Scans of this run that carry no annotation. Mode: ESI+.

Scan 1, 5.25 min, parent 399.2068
LARGE (over 25%):
337.167,399.207
MEDIUM (5 to 25%):
119.057,135.054,338.172,339.180
SMALL (up to 5%):
107.055,117.040,163.052,397.190

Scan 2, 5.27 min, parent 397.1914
LARGE (over 25%):
337.167
MEDIUM (5 to 25%):
107.055,117.041,119.057,135.054,163.053,338.171,339.182,397.192
SMALL (up to 5%):
171.095

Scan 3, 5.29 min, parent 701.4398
LARGE (over 25%):
327.219,337.167,397.191,399.206,400.211,699.386
MEDIUM (5 to 25%):
383.175,385.192,385.225,387.205

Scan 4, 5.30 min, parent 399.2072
LARGE (over 25%):
399.207
MEDIUM (5 to 25%):
339.183
SMALL (up to 5%):
107.055,109.070,337.168,338.169,340.187,341.202,357.197,397.191

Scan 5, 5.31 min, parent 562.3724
LARGE (over 25%):
104.076,562.372
MEDIUM (5 to 25%):
132.075,178.086
SMALL (up to 5%):
105.079,133.078

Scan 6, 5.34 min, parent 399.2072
LARGE (over 25%):
399.207
MEDIUM (5 to 25%):
339.183,397.191
SMALL (up to 5%):
337.167,340.186

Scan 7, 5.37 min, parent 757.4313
LARGE (over 25%):
399.207
MEDIUM (5 to 25%):
381.196,382.199,383.211,385.194,385.227,396.199,400.212

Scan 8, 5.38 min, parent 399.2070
LARGE (over 25%):
339.183,399.207
MEDIUM (5 to 25%):
340.186

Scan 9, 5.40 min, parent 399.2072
LARGE (over 25%):
339.183,399.207
MEDIUM (5 to 25%):
340.187
SMALL (up to 5%):
336.317

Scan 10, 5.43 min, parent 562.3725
LARGE (over 25%):
104.076,562.372
MEDIUM (5 to 25%):
132.075
SMALL (up to 5%):
105.080

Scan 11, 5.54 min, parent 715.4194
LARGE (over 25%):
715.420
MEDIUM (5 to 25%):
339.184,399.207,400.211
SMALL (up to 5%):
253.179,299.188,355.179,381.193,655.397,713.403

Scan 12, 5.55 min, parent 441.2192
LARGE (over 25%):
321.171,381.196
MEDIUM (5 to 25%):
266.270,322.175,382.199,383.208,441.217
SMALL (up to 5%):
145.076,399.206

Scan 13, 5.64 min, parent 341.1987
LARGE (over 25%):
339.183,341.198
MEDIUM (5 to 25%):
240.253

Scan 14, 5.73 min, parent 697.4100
LARGE (over 25%):
339.183
MEDIUM (5 to 25%):
340.187,341.196,381.196

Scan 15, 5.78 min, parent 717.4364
LARGE (over 25%):
357.195,715.420
MEDIUM (5 to 25%):
253.180,299.189,358.198,359.209,381.196,399.208
SMALL (up to 5%):
321.172,382.200

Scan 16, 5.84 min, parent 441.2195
LARGE (over 25%):
381.196
MEDIUM (5 to 25%):
321.172,382.199

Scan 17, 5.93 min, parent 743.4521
LARGE (over 25%):
383.212,384.215
MEDIUM (5 to 25%):
323.188,381.196

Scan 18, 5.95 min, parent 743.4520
LARGE (over 25%):
383.212,384.215
MEDIUM (5 to 25%):
323.188
SMALL (up to 5%):
324.190,381.196

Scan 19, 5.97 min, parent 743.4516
LARGE (over 25%):
383.212,384.215
MEDIUM (5 to 25%):
323.188,381.196
SMALL (up to 5%):
324.191

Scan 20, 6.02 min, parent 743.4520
LARGE (over 25%):
383.212,384.215
MEDIUM (5 to 25%):
323.188,324.191
SMALL (up to 5%):
385.220

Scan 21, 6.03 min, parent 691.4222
LARGE (over 25%):
327.220,328.223,383.212,384.214,688.422,689.439,691.426
MEDIUM (5 to 25%):
323.189,329.232,374.199

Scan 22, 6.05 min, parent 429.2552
LARGE (over 25%):
369.231,429.256
MEDIUM (5 to 25%):
119.058,135.090,147.091,157.078,173.110,309.210,367.215,370.235

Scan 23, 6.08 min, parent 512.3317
LARGE (over 25%):
88.006,98.952,106.019,154.986,172.999,327.315,425.296,509.306
MEDIUM (5 to 25%):
75.008,407.286

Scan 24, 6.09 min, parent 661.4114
LARGE (over 25%):
658.418,659.424
MEDIUM (5 to 25%):
179.085,339.183,340.187,341.198,342.203,355.216,625.388,643.400

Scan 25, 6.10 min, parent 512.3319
LARGE (over 25%):
88.006,98.952,106.020,154.986,172.999,327.315,425.297
MEDIUM (5 to 25%):
75.008,85.067,402.255

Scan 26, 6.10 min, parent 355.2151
LARGE (over 25%):
355.215
MEDIUM (5 to 25%):
353.200
SMALL (up to 5%):
105.038,119.057,131.059,145.075,157.077,159.094,183.095,225.111

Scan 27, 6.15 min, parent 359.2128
LARGE (over 25%):
225.110,285.136
MEDIUM (5 to 25%):
157.077,183.095,197.076,197.113,207.098,226.113,243.122,281.177

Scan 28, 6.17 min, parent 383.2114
LARGE (over 25%):
323.188,383.212
MEDIUM (5 to 25%):
119.056,133.074,145.075,159.093,321.172,324.190,381.199
SMALL (up to 5%):
105.039

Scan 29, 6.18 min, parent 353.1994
LARGE (over 25%):
353.199
SMALL (up to 5%):
105.039,107.056,117.042,119.057,145.075,147.091,159.092,194.075,203.085

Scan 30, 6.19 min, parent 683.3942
LARGE (over 25%):
353.200,354.204,683.393
SMALL (up to 5%):
355.212,367.180

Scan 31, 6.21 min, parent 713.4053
LARGE (over 25%):
353.200,397.192,713.404
MEDIUM (5 to 25%):
337.168,339.183,354.203,383.211,398.195
SMALL (up to 5%):
384.214,385.226

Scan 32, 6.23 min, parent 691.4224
LARGE (over 25%):
121.072,135.091,567.383,569.398,585.396,595.376,613.388,614.395,689.435,691.422

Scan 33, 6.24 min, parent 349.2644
LARGE (over 25%):
123.052,179.122,293.199,349.264
MEDIUM (5 to 25%):
109.035,124.056,135.054,180.125,294.201,331.253

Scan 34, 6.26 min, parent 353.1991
LARGE (over 25%):
353.200
SMALL (up to 5%):
95.053,107.054,121.071,123.052,124.057,131.057,159.092,173.111,350.268

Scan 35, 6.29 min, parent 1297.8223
LARGE (over 25%):
613.389,631.400,632.403
MEDIUM (5 to 25%):
567.383,585.394,586.399,595.378,603.406,614.393,633.407

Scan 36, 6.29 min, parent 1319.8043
LARGE (over 25%):
671.393,672.397
MEDIUM (5 to 25%):
669.379,673.401

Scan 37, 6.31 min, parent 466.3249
LARGE (over 25%):
294.303
MEDIUM (5 to 25%):
295.307,312.315,313.318,392.286,448.313,466.325
SMALL (up to 5%):
154.986

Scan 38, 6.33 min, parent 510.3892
LARGE (over 25%):
104.076,184.052,510.389
MEDIUM (5 to 25%):
86.063,105.080,124.972
SMALL (up to 5%):
185.056

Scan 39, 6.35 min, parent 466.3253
LARGE (over 25%):
294.303,295.307,464.231
MEDIUM (5 to 25%):
312.314,313.319,392.285,448.314,463.237,466.324
SMALL (up to 5%):
154.985

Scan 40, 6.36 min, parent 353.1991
LARGE (over 25%):
353.199
SMALL (up to 5%):
105.039,119.056,123.051,159.093,165.068,173.112,194.075,204.088,315.151

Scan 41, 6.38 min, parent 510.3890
LARGE (over 25%):
104.076,184.052,510.388
MEDIUM (5 to 25%):
86.063,105.080,124.972,185.055

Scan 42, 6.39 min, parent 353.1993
LARGE (over 25%):
353.199
SMALL (up to 5%):
105.037,107.054,119.056,131.057,147.092,157.077,194.076,197.114,315.151

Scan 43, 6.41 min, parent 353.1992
LARGE (over 25%):
353.200
SMALL (up to 5%):
119.053,121.073,123.053,123.088,135.093,149.072,165.070,175.123,180.126

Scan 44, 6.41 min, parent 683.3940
LARGE (over 25%):
683.393
MEDIUM (5 to 25%):
353.200,367.180
SMALL (up to 5%):
339.183,340.186,354.204,355.211,368.183,369.191,665.382

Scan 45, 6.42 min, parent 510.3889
LARGE (over 25%):
104.076,184.052,510.389
MEDIUM (5 to 25%):
86.062,105.080,124.972,508.372
SMALL (up to 5%):
185.055

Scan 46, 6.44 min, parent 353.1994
LARGE (over 25%):
353.199
SMALL (up to 5%):
95.054,107.056,131.061,145.075,159.090,161.104,173.112,194.075,203.083

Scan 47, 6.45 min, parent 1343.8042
LARGE (over 25%):
683.393,684.397
MEDIUM (5 to 25%):
685.400

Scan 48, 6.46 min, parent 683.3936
LARGE (over 25%):
683.394
MEDIUM (5 to 25%):
367.180
SMALL (up to 5%):
339.183,340.188,353.199,355.216,368.183,639.403,655.398,665.383

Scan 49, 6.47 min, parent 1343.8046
LARGE (over 25%):
683.393,684.397
MEDIUM (5 to 25%):
685.401

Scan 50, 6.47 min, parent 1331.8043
LARGE (over 25%):
671.393,683.393,684.397
MEDIUM (5 to 25%):
672.396,685.401

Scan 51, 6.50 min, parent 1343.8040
LARGE (over 25%):
683.393,684.397
MEDIUM (5 to 25%):
685.400

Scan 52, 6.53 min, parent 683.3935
LARGE (over 25%):
683.393
MEDIUM (5 to 25%):
355.216,367.180
SMALL (up to 5%):
339.184,340.188,353.201,356.221,368.184,369.194,665.381

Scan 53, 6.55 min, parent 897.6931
LARGE (over 25%):
317.294
MEDIUM (5 to 25%):
75.008,93.022,299.282,318.298,395.309

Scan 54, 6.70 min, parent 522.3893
LARGE (over 25%):
104.076,124.971,184.052,240.084,522.389
MEDIUM (5 to 25%):
86.062,166.040,181.005
SMALL (up to 5%):
185.055

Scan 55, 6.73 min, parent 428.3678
LARGE (over 25%):
84.994,428.367
MEDIUM (5 to 25%):
85.998,144.076,267.253,369.291
SMALL (up to 5%):
370.294

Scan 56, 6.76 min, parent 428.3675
LARGE (over 25%):
84.994,428.368
MEDIUM (5 to 25%):
144.077,369.231,369.290,370.297
SMALL (up to 5%):
85.997

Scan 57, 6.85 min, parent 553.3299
LARGE (over 25%):
121.072,157.077,169.078,171.094,195.096,196.104,197.112,209.112,211.129,553.330

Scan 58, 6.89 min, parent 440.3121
LARGE (over 25%):
440.311
MEDIUM (5 to 25%):
84.994,152.044,360.315,376.310
SMALL (up to 5%):
125.014,236.145,362.299,377.312,425.291

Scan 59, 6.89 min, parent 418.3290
LARGE (over 25%):
336.316,354.328
MEDIUM (5 to 25%):
108.018,337.320,354.215,355.330

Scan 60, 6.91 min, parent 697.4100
LARGE (over 25%):
339.184,381.197,697.410
MEDIUM (5 to 25%):
321.172,340.187,382.200,637.387,638.392
SMALL (up to 5%):
639.397,695.396

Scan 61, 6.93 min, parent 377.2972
LARGE (over 25%):
179.121,377.297
MEDIUM (5 to 25%):
123.052,180.125

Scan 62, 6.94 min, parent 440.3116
LARGE (over 25%):
440.311
MEDIUM (5 to 25%):
152.043,360.315,376.311
SMALL (up to 5%):
166.061,194.095,222.130,361.319,377.314,425.287

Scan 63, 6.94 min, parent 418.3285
LARGE (over 25%):
336.316,354.327,355.331
MEDIUM (5 to 25%):
108.017,337.320

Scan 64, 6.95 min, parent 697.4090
LARGE (over 25%):
637.386,697.409
MEDIUM (5 to 25%):
321.175,339.184,340.189,381.196,440.313,593.395,638.392
SMALL (up to 5%):
639.397

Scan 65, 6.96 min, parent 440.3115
LARGE (over 25%):
440.312
MEDIUM (5 to 25%):
152.044,360.314,376.311
SMALL (up to 5%):
124.009,166.061,194.095,361.321,377.314,425.287

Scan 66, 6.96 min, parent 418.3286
LARGE (over 25%):
336.316,354.328
MEDIUM (5 to 25%):
108.017,337.320,355.331
SMALL (up to 5%):
90.004

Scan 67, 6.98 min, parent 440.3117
LARGE (over 25%):
440.311
MEDIUM (5 to 25%):
152.044,360.315,376.310,377.313
SMALL (up to 5%):
124.008,166.060,194.094,361.319,425.288

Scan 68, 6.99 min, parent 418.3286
LARGE (over 25%):
336.316,354.327
MEDIUM (5 to 25%):
108.017,337.319,355.331

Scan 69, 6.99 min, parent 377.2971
LARGE (over 25%):
123.052,179.121,321.231,377.297
MEDIUM (5 to 25%):
109.035,124.056,137.070,303.220,322.235,359.286

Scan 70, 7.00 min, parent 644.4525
LARGE (over 25%):
104.076,644.452
MEDIUM (5 to 25%):
132.075,264.254,280.250,502.495,503.498,520.506,521.510,641.417

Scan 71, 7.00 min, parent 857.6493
LARGE (over 25%):
440.311,441.315
MEDIUM (5 to 25%):
104.077,184.052,442.312,482.358
SMALL (up to 5%):
483.356

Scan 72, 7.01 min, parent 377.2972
LARGE (over 25%):
123.052,179.122,321.232,377.297
MEDIUM (5 to 25%):
107.055,109.034,133.073,311.300,322.234,359.285

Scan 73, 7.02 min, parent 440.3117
LARGE (over 25%):
440.310
MEDIUM (5 to 25%):
152.044,360.315,376.310
SMALL (up to 5%):
107.054,124.010,133.071,236.144,377.313,421.275

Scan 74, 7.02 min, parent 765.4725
LARGE (over 25%):
184.052,449.263,765.472
MEDIUM (5 to 25%):
339.184,396.285,448.278,450.269
SMALL (up to 5%):
451.273,681.418,747.461

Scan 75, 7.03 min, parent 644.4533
LARGE (over 25%):
264.255,280.249,325.202,502.495,503.499,520.505,521.509,641.419,642.422,644.451

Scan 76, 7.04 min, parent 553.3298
LARGE (over 25%):
121.036,121.073,169.077,171.093,196.105,197.110,211.130,319.194,339.185,553.333

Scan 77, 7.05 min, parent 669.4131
LARGE (over 25%):
339.183,353.200,669.413
MEDIUM (5 to 25%):
340.186,354.204,355.178,355.213
SMALL (up to 5%):
357.230,651.405,667.396

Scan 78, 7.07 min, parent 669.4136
LARGE (over 25%):
339.183,669.413
MEDIUM (5 to 25%):
340.188,353.199,354.202,355.179,355.215
SMALL (up to 5%):
560.501,651.403,667.400

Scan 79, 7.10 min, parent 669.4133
LARGE (over 25%):
353.200,669.413
MEDIUM (5 to 25%):
339.183,340.188,354.204,355.179
SMALL (up to 5%):
355.214,367.182,651.404,667.398

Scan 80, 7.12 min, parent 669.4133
LARGE (over 25%):
353.200,669.414
MEDIUM (5 to 25%):
339.183,354.204
SMALL (up to 5%):
340.188,341.198,355.180,355.212,367.182,667.400

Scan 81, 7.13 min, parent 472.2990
LARGE (over 25%):
412.276,472.299
MEDIUM (5 to 25%):
413.279
SMALL (up to 5%):
315.219,375.242

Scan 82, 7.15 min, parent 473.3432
LARGE (over 25%):
68.996,85.067,96.996,103.007,145.024,412.276
MEDIUM (5 to 25%):
71.049,327.280,413.276,471.328

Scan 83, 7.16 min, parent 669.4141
LARGE (over 25%):
339.183,353.199,669.413
MEDIUM (5 to 25%):
338.176,340.188,354.207,355.180,355.211,356.182,667.397

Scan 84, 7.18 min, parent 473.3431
LARGE (over 25%):
68.996,71.049,85.067,96.996,103.008,145.025
MEDIUM (5 to 25%):
99.086,157.026,327.278,412.276

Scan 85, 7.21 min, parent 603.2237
LARGE (over 25%):
498.202,499.208,500.214,527.205,528.208,603.223
MEDIUM (5 to 25%):
501.222,529.215,543.200,544.206

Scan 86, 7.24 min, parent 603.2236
LARGE (over 25%):
498.202,499.207,500.214,527.206,528.210,603.223
MEDIUM (5 to 25%):
501.223,529.220,543.200,544.207

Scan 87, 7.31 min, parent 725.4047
LARGE (over 25%):
367.179,381.196,725.404
MEDIUM (5 to 25%):
321.172,368.183,382.199

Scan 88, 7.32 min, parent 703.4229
LARGE (over 25%):
179.085,389.204,607.377,625.389,643.400,703.424
MEDIUM (5 to 25%):
151.087,218.148,608.380,626.392

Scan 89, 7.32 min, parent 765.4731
LARGE (over 25%):
184.052,367.180,381.196,449.262,725.404,765.473
MEDIUM (5 to 25%):
382.201,450.266,726.409,747.462

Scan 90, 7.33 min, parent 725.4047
LARGE (over 25%):
367.179,368.183,381.196,725.404
MEDIUM (5 to 25%):
321.172,382.198,665.383
SMALL (up to 5%):
369.189

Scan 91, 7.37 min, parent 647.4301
LARGE (over 25%):
264.254,502.495,503.498,520.505,521.509,522.521
MEDIUM (5 to 25%):
280.250,597.394,644.434,645.443

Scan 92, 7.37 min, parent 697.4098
LARGE (over 25%):
697.409
MEDIUM (5 to 25%):
339.185,353.199,367.179,381.197,637.386,638.393,639.405
SMALL (up to 5%):
368.182,695.401

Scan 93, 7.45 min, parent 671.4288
LARGE (over 25%):
339.183,353.199,355.215,669.414,671.428
MEDIUM (5 to 25%):
179.084,340.188,354.204,356.221,625.389

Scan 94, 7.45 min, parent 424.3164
LARGE (over 25%):
424.316
MEDIUM (5 to 25%):
136.047,360.314
SMALL (up to 5%):
150.064,178.098,206.131,220.149,248.182,361.317,409.293

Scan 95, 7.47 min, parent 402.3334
LARGE (over 25%):
338.332
MEDIUM (5 to 25%):
108.018,339.336

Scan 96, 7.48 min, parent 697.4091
LARGE (over 25%):
353.200,367.180,697.409
MEDIUM (5 to 25%):
354.203,368.183

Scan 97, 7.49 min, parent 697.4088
LARGE (over 25%):
353.200,367.180,697.409
MEDIUM (5 to 25%):
354.203,368.183

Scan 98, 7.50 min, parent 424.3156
LARGE (over 25%):
424.316
MEDIUM (5 to 25%):
136.047,150.065,360.315,422.298
SMALL (up to 5%):
178.101,220.150,248.187,361.316,409.293

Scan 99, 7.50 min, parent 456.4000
LARGE (over 25%):
84.994,456.400
MEDIUM (5 to 25%):
144.076,397.324,398.326
SMALL (up to 5%):
295.287

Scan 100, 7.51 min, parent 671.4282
LARGE (over 25%):
339.184,353.200,355.215,669.414,671.429
MEDIUM (5 to 25%):
179.085,340.188,354.206,625.389,643.400

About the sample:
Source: Sarcophyton glaucum
Mass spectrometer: maXis
Study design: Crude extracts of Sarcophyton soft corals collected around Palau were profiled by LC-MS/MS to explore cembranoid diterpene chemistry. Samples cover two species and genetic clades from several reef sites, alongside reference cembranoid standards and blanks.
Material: soft coral crude extract
Strain: S. glaucum clade F
Latitude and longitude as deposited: 7.18 N, 134.36 E
Method: C18 reverse phase, ESI positive, maXis
Extract: dichloromethane-methanol (1:1)
Setting: Wonder Channel
Study: Sarcophyton coral samples from Palau
